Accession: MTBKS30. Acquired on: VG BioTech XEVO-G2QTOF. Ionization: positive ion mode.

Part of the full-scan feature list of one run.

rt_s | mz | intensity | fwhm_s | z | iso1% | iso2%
205 | 209.155 | 3.7e2 | 8 | - | - | -
205 | 515.117 | 3.7e2 | 7 | 1 | 28 | -
205 | 655.197 | 3.4e2 | 5 | 1 | 57 | -
205 | 470.153 | 3.0e2 | 8 | - | - | -
205 | 357.113 | 2.8e2 | 7 | - | - | -
205 | 377.081 | 2.1e2 | 7 | - | - | -
205 | 373.136 | 1.6e2 | 6 | - | - | -
205 | 450.041 | 1.5e2 | 7 | - | - | -
205 | 89.507 | 1.1e2 | 10 | - | - | -
206 | 374.067 | 2.5e2 | 5 | - | - | -
206 | 270.000 | 1.9e2 | 12 | - | - | -
207 | 141.954 | 1.3e2 | 5 | - | - | -
207 | 95.085 | 2.1e2 | 7 | - | - | -
207 | 141.961 | 1.6e2 | 9 | - | - | -
207 | 534.213 | 1.2e2 | 9 | - | - | -
207 | 710.218 | 1.1e2 | 9 | - | - | -
208 | 163.113 | 3.4e2 | 4 | - | - | -
208 | 161.134 | 2.7e2 | 5 | - | - | -
208 | 147.116 | 2.5e2 | 4 | - | - | -
208 | 517.125 | 1.7e2 | 15 | - | - | -
208 | 195.069 | 1.6e2 | 5 | - | - | -
208 | 167.105 | 1.3e2 | 8 | - | - | -
209 | 387.195 | 4.0e2 | 7 | - | - | -
209 | 353.080 | 3.7e2 | 4 | - | - | -
209 | 469.147 | 3.7e2 | 5 | 1 | 42 | -
209 | 421.148 | 2.8e2 | 4 | - | - | -
209 | 325.071 | 2.6e2 | 7 | - | - | -
209 | 535.144 | 1.8e2 | 5 | - | - | -
209 | 205.085 | 1.5e2 | 6 | - | - | -
211 | 160.096 | 1.3e2 | 15 | - | - | -
212 | 197.119 | 3.4e2 | 3 | - | - | -
212 | 216.126 | 1.5e2 | 4 | - | - | -
212 | 202.955 | 1.0e2 | 6 | - | - | -
212 | 734.331 | 1.0e2 | 8 | - | - | -
213 | 359.168 | 2.1e2 | 3 | - | - | -
213 | 571.181 | 3.5e2 | 11 | - | - | -
213 | 571.694 | 1.3e2 | 9 | - | - | -
214 | 175.147 | 2.5e2 | 3 | - | - | -
214 | 710.190 | 1.1e2 | 2 | - | - | -
214 | 202.948 | 1.0e2 | 2 | - | - | -
